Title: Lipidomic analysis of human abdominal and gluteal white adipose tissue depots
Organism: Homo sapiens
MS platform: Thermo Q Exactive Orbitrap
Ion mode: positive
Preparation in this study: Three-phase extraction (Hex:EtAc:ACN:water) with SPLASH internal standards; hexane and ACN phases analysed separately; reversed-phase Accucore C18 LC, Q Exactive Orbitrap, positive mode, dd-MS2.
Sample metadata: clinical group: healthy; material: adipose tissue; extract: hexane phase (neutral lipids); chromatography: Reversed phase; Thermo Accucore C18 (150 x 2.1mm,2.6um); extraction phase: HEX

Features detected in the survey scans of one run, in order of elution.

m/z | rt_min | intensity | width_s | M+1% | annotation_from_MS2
811.6798 | 19.11 | 1.1e7 | 26 | 55 | C50H92O6 [M+Na]+
889.7262 | 19.11 | 4.2e6 | 18 | 64 |
804.7796 | 19.11 | 2.4e6 | 13 | 46 |
806.7244 | 19.16 | 1.5e8 | 31 | 54 | TG 47:2, C50H92O6 [M+NH4]+
858.7553 | 19.16 | 1.4e8 | 24 | 60 | TG 51:4, C54H96O6 [M+NH4]+
863.7107 | 19.16 | 1.1e7 | 18 | 60 | C54H96O6 [M+Na]+
827.6569 | 19.16 | 1.6e6 | 21 | 69 |
754.6930 | 19.20 | 7.0e7 | 13 | 52 | TG 43:0, C46H88O6 [M+NH4]+
948.8015 | 19.20 | 4.4e7 | 16 | 68 |
759.6488 | 19.20 | 5.7e6 | 13 | 47 | C46H88NaO6+
920.8270 | 19.20 | 4.2e6 | 18 | 58 |
953.7563 | 19.20 | 3.3e6 | 10 | 58 |
887.7507 | 19.20 | 2.3e6 | 13 | - |
879.6862 | 19.20 | 1.6e6 | 10 | 66 |
922.7862 | 19.24 | 1.9e8 | 18 | 67 | TG 56:7, C59H100O6 [M+NH4]+
927.7412 | 19.24 | 1.2e7 | 16 | 67 | C59H100O6 [M+Na]+
910.7859 | 19.24 | 7.2e6 | 18 | 70 | TG 55:6, C58H100O6 [M+NH4]+
943.7162 | 19.24 | 2.5e6 | 13 | 58 |
934.7862 | 19.24 | 2.4e6 | 16 | 56 | TG 57:8, C60H100O6 [M+NH4]+
974.8187 | 19.24 | 1.7e6 | 24 | 66 | C63H108NO6+
851.7101 | 19.29 | 3.4e7 | 29 | 61 | C53H96O6 [M+Na]+
867.6833 | 19.29 | 4.8e6 | 13 | 61 |
919.6983 | 19.29 | 2.7e6 | 13 | 63 |
908.7695 | 19.33 | 3.7e6 | 16 | - | TG 55:7, C58H98O6 [M+NH4]+
841.6680 | 19.37 | 3.9e6 | 16 | 65 |
603.5354 | 19.37 | 2.7e6 | 13 | 36 | C39H71O4+
803.7139 | 19.37 | 1.6e6 | 16 | - | C51H94O6 [M+H]+
820.7403 | 19.42 | 1.4e9 | 18 | 56 | TG 48:2, C51H94O6 [M+NH4]+
825.6948 | 19.42 | 3.7e7 | 16 | 56 | C51H94O6 [M+Na]+
521.4574 | 19.42 | 7.5e6 | 26 | 37 | C33H61O4+
894.6947 | 19.42 | 1.7e6 | 10 | - |
945.7150 | 19.42 | 1.6e6 | 16 | - |
846.7555 | 19.55 | 1.7e9 | 18 | 58 | TG 50:3, C53H96O6 [M+NH4]+
794.7244 | 19.55 | 8.3e8 | 16 | 55 |
903.7415 | 19.55 | 1.7e7 | 39 | 63 | C57H100O6 [M+Na]+
799.6787 | 19.55 | 1.5e7 | 18 | 53 |
898.7129 | 19.55 | 5.6e6 | 11 | 68 |
547.4732 | 19.55 | 4.8e6 | 37 | 33 | C35H63O4+
577.5205 | 19.55 | 3.1e6 | 13 | - |
601.5187 | 19.55 | 2.8e6 | 21 | - | C39H70O5 [M+H-H2O]+
898.6672 | 19.55 | 2.5e6 | 11 | - |
882.7559 | 19.55 | 2.2e6 | 10 | - |
829.7277 | 19.55 | 2.1e6 | 18 | - | C53H97O6+
881.7608 | 19.55 | 2.1e6 | 24 | - | C57H101O6+
602.5234 | 19.55 | 1.8e6 | 21 | - |
898.7859 | 19.59 | 1.2e9 | 18 | 63 | TG 54:5, C57H100O6 [M+NH4]+
549.4883 | 19.59 | 6.8e6 | 21 | 39 | C35H65O4+
846.8227 | 19.59 | 5.4e6 | 29 | 76 |
794.6475 | 19.59 | 5.2e6 | 16 | 48 |
794.7859 | 19.59 | 3.9e6 | 13 | - |
573.4889 | 19.59 | 2.2e6 | 26 | - |
794.8234 | 19.59 | 2.1e6 | 10 | - |
919.7187 | 19.59 | 1.9e6 | 42 | - |
815.6536 | 19.59 | 1.7e6 | 18 | - |
872.7011 | 19.68 | 1.0e7 | 24 | 62 |
872.6826 | 19.72 | 1.2e7 | 26 | 61 |
575.5037 | 19.72 | 5.9e6 | 18 | 39 | C37H67O4+
872.6570 | 19.72 | 4.3e6 | 26 | - |
855.7419 | 19.72 | 3.4e6 | 24 | - |
599.5048 | 19.72 | 2.5e6 | 21 | 56 |
872.7711 | 19.77 | 1.8e9 | 24 | 61 |
768.7087 | 19.77 | 3.1e8 | 13 | 50 |
523.4731 | 19.77 | 8.0e6 | 16 | 31 | C33H63O4+
495.4411 | 19.77 | 3.8e6 | 26 | 48 | C31H59O4+
877.7257 | 19.81 | 3.8e7 | 26 | 61 |
773.6656 | 19.81 | 7.4e6 | 16 | 43 |
872.9103 | 19.81 | 2.7e6 | 21 | - |
873.6069 | 19.81 | 1.6e6 | 18 | - |
893.7019 | 19.85 | 4.9e6 | 29 | 75 |
856.7470 | 19.85 | 2.2e6 | 21 | - |
806.7222 | 19.90 | 3.7e6 | 21 | 40 | TG 47:2, C50H92O6 [M+NH4]+
922.7860 | 19.94 | 9.9e7 | 16 | 63 |
927.7403 | 19.94 | 3.0e6 | 13 | 61 |
945.7095 | 19.94 | 1.9e6 | 24 | - |
880.7361 | 19.94 | 1.6e6 | 21 | - |
834.7559 | 19.98 | 4.1e8 | 26 | 58 | TG 49:2, C52H96O6 [M+NH4]+
886.7861 | 19.98 | 2.1e8 | 23 | 62 | TG 53:4, C56H100O6 [M+NH4]+
782.7244 | 19.98 | 6.0e7 | 13 | 53 | TG 45:0, C48H92O6 [M+NH4]+
787.6781 | 19.98 | 2.3e6 | 13 | - | C48H92NaO6+
835.6768 | 19.98 | 1.6e6 | 18 | - |
839.7106 | 20.03 | 1.4e7 | 26 | 61 |
891.7408 | 20.03 | 6.4e6 | 23 | 66 |
780.7078 | 20.03 | 4.5e6 | 13 | 46 | TG 45:1, C48H90O6 [M+NH4]+
834.8390 | 20.03 | 2.5e6 | 21 | - |
846.6884 | 20.03 | 1.9e6 | 16 | - |
855.6871 | 20.03 | 1.8e6 | 26 | 64 | C52H96KO6+
896.7705 | 20.07 | 3.0e7 | 13 | 65 | TG 54:6, C57H98O6 [M+NH4]+
860.7712 | 20.11 | 6.2e8 | 18 | 60 | TG 51:3, C54H98O6 [M+NH4]+
563.5039 | 20.11 | 2.1e6 | 16 | 33 | C36H67O4+
933.7136 | 20.11 | 1.6e6 | 13 | 71 |
808.7402 | 20.16 | 3.9e8 | 16 | 55 |
950.8171 | 20.16 | 6.0e7 | 21 | 70 | TG 58:7, C61H104O6 [M+NH4]+
865.7259 | 20.16 | 2.1e7 | 16 | 59 |
813.6950 | 20.16 | 1.6e7 | 16 | 55 |
976.8314 | 20.16 | 3.8e6 | 24 | 58 | TG 60:8, C63H106O6 [M+NH4]+
936.8037 | 20.16 | 3.0e6 | 26 | 74 | TG 57:7, C60H102O6 [M+NH4]+
860.8391 | 20.16 | 2.8e6 | 13 | 62 |
881.6983 | 20.16 | 2.7e6 | 16 | 57 |
955.7721 | 20.16 | 2.2e6 | 21 | 84 | C61H104NaO6+
829.6670 | 20.16 | 1.6e6 | 13 | 52 |
912.8018 | 20.20 | 2.5e7 | 21 | 63 | TG 55:5, C58H102O6 [M+NH4]+
391.2848 | 20.20 | 2.1e6 | 39 | 27 |
924.8787 | 20.20 | 2.1e6 | 13 | - |
924.8018 | 20.24 | 4.3e8 | 13 | 65 | TG 56:6, C59H102O6 [M+NH4]+
929.7565 | 20.24 | 1.7e7 | 13 | 65 | C59H102NaO6+
945.7339 | 20.24 | 1.9e6 | 13 | 69 |
782.7243 | 20.29 | 8.4e7 | 13 | 53 | TG 45:0, C48H92O6 [M+NH4]+
938.8153 | 20.29 | 3.3e6 | 23 | 68 | TG 57:6, C60H104O6 [M+NH4]+
787.6800 | 20.29 | 3.0e6 | 10 | 46 | C48H92NaO6+
879.7413 | 20.33 | 4.0e7 | 13 | 67 |
895.7160 | 20.33 | 4.9e6 | 10 | 53 |
947.7309 | 20.33 | 2.4e6 | 10 | 91 |
576.5071 | 20.38 | 3.7e6 | 45 | - |
905.7553 | 20.42 | 2.3e7 | 16 | 66 |
900.8760 | 20.42 | 7.7e6 | 18 | - |
900.8018 | 20.46 | 2.1e9 | 13 | 63 |
853.7266 | 20.46 | 1.9e7 | 18 | 61 | C53H98O6 [M+Na]+
603.5357 | 20.46 | 5.2e6 | 18 | 45 | C39H71O4+
869.7035 | 20.46 | 2.1e6 | 21 | 65 | C53H98KO6+
921.7253 | 20.46 | 1.9e6 | 16 | 82 |
848.7717 | 20.51 | 1.9e9 | 16 | 58 | TG 50:2, C53H98O6 [M+NH4]+
900.8943 | 20.51 | 1.2e7 | 16 | 61 |
549.4886 | 20.51 | 9.6e6 | 29 | 41 | C35H66O5 [M+H-H2O]+
900.9213 | 20.51 | 4.4e6 | 21 | - |
883.7726 | 20.51 | 2.8e6 | 13 | - |
849.6653 | 20.51 | 2.3e6 | 10 | - |
831.7421 | 20.51 | 1.9e6 | 10 | - | C53H99O6+
874.7179 | 20.59 | 1.9e7 | 18 | 39 |
601.5200 | 20.59 | 5.7e6 | 31 | 50 | C39H69O4+
874.6977 | 20.64 | 1.7e7 | 26 | 64 |
874.6724 | 20.64 | 6.0e6 | 21 | - |
874.6479 | 20.64 | 3.9e6 | 24 | 70 |
875.6239 | 20.64 | 2.5e6 | 21 | - |
859.7663 | 20.64 | 1.6e6 | 24 | - |
874.7866 | 20.68 | 2.5e9 | 24 | 61 |
577.5200 | 20.68 | 7.4e6 | 26 | 42 | C37H69O4+
822.7558 | 20.72 | 1.1e9 | 18 | 56 | TG 48:1, C51H96O6 [M+NH4]+
857.7613 | 20.72 | 3.1e6 | 29 | - |
843.6873 | 20.72 | 1.6e6 | 13 | - |
827.7103 | 20.77 | 1.1e7 | 29 | 56 | C51H96O6 [M+Na]+
575.5043 | 20.81 | 8.8e6 | 47 | - | C37H67O4+
848.7713 | 20.86 | 1.4e9 | 16 | 59 | TG 50:2, C53H98O6 [M+NH4]+
853.7263 | 20.86 | 2.0e7 | 24 | 64 | C53H98O6 [M+Na]+
852.7836 | 20.86 | 1.1e7 | 16 | - |
856.7752 | 20.86 | 3.1e6 | 18 | - |
952.8326 | 20.90 | 2.6e7 | 34 | 66 | TG 58:6, C61H106O6 [M+NH4]+
551.5044 | 20.90 | 6.6e6 | 18 | 39 | C35H67O4+
869.7011 | 20.90 | 1.8e6 | 24 | 58 |
796.7402 | 20.94 | 6.0e8 | 16 | 54 | TG 46:0, C49H94O6 [M+NH4]+
801.6950 | 20.94 | 1.2e7 | 16 | 62 | C49H94NaO6+
523.4729 | 20.94 | 1.1e7 | 26 | 44 | C33H63O4+
886.7855 | 20.94 | 6.3e6 | 21 | 66 | TG 53:4, C56H100O6 [M+NH4]+
912.8001 | 20.94 | 3.4e6 | 24 | - | TG 55:5, C58H102O6 [M+NH4]+
834.7545 | 20.99 | 8.7e6 | 21 | 53 | TG 49:2, C52H96O6 [M+NH4]+
905.7568 | 20.99 | 7.2e6 | 31 | - |
882.7920 | 20.99 | 1.7e6 | 39 | - |
950.8173 | 21.03 | 8.0e6 | 16 | 71 |
862.7868 | 21.07 | 1.0e9 | 13 | 60 | TG 51:2, C54H100O6 [M+NH4]+
926.8172 | 21.07 | 1.8e8 | 16 | 65 | TG 56:5, C59H104O6 [M+NH4]+
914.8167 | 21.07 | 4.7e7 | 24 | 69 | TG 55:4, C58H104O6 [M+NH4]+
931.7729 | 21.07 | 4.6e6 | 16 | 65 | C59H104O6 [M+Na]+
883.7163 | 21.07 | 2.6e6 | 16 | 61 | C54H100KO6+
589.5195 | 21.07 | 1.8e6 | 18 | 39 | C38H69O4+
919.7721 | 21.07 | 1.5e6 | 21 | 62 |
810.7555 | 21.12 | 1.1e8 | 13 | 58 |
867.7413 | 21.12 | 2.6e7 | 16 | 62 |
860.7706 | 21.12 | 1.6e7 | 13 | 62 | TG 51:3, C54H98O6 [M+NH4]+
832.7766 | 21.12 | 4.3e6 | 21 | 60 | C53H98O5 [M+NH4]+
978.8481 | 21.12 | 3.1e6 | 26 | 74 | TG 60:7, C63H108O6 [M+NH4]+
935.7287 | 21.12 | 1.8e6 | 16 | 51 |
924.8010 | 21.16 | 1.0e7 | 13 | 70 | TG 56:6, C59H102O6 [M+NH4]+
808.7389 | 21.16 | 8.2e6 | 13 | 57 |
954.8411 | 21.16 | 6.0e6 | 42 | - |
780.7447 | 21.16 | 4.5e6 | 16 | 57 | C49H94O5 [M+NH4]+
563.5042 | 21.16 | 4.1e6 | 24 | 44 | C36H67O4+
815.7114 | 21.16 | 4.0e6 | 13 | 50 |
917.8307 | 21.16 | 3.3e6 | 26 | - |
888.7288 | 21.16 | 2.2e6 | 10 | - |
888.8017 | 21.20 | 3.9e8 | 16 | 64 | TG 53:3, C56H102O6 [M+NH4]+
893.7566 | 21.20 | 1.2e7 | 13 | 63 | C56H102NaO6+
806.7606 | 21.20 | 5.2e6 | 18 | 59 | C51H96O5 [M+NH4]+
858.7926 | 21.20 | 3.2e6 | 16 | 70 |
537.4887 | 21.20 | 2.7e6 | 24 | 46 | C34H65O4+
857.7023 | 21.20 | 2.1e6 | 13 | 58 |
909.8101 | 21.20 | 1.9e6 | 10 | 66 |
391.2846 | 21.20 | 1.8e6 | 24 | 30 |
909.7226 | 21.20 | 1.7e6 | 13 | 67 |
836.7713 | 21.25 | 7.6e8 | 13 | 57 | TG 49:1, C52H98O6 [M+NH4]+
841.7263 | 21.25 | 2.3e7 | 13 | 60 | C52H98O6 [M+Na]+
940.8330 | 21.25 | 6.2e6 | 16 | 62 | TG 57:5, C60H106O6 [M+NH4]+
907.7719 | 21.34 | 4.3e7 | 16 | 61 | C57H104NaO6+
923.7492 | 21.34 | 3.7e6 | 16 | 71 |
902.8185 | 21.38 | 2.9e9 | 16 | 63 | TG 54:3, C57H104O6 [M+NH4]+
903.6758 | 21.38 | 3.3e6 | 13 | - |
928.8319 | 21.42 | 1.4e8 | 16 | 66 | TG 56:4, C59H106O6 [M+NH4]+
902.9122 | 21.42 | 1.7e7 | 16 | 64 |
603.5354 | 21.42 | 1.7e7 | 26 | 48 | C39H72O5 [M+H-H2O]+
902.8929 | 21.42 | 1.1e7 | 16 | 55 |
902.6990 | 21.42 | 5.9e6 | 16 | 74 |
885.7960 | 21.42 | 3.0e6 | 10 | - | C57H104O6 [M+H]+
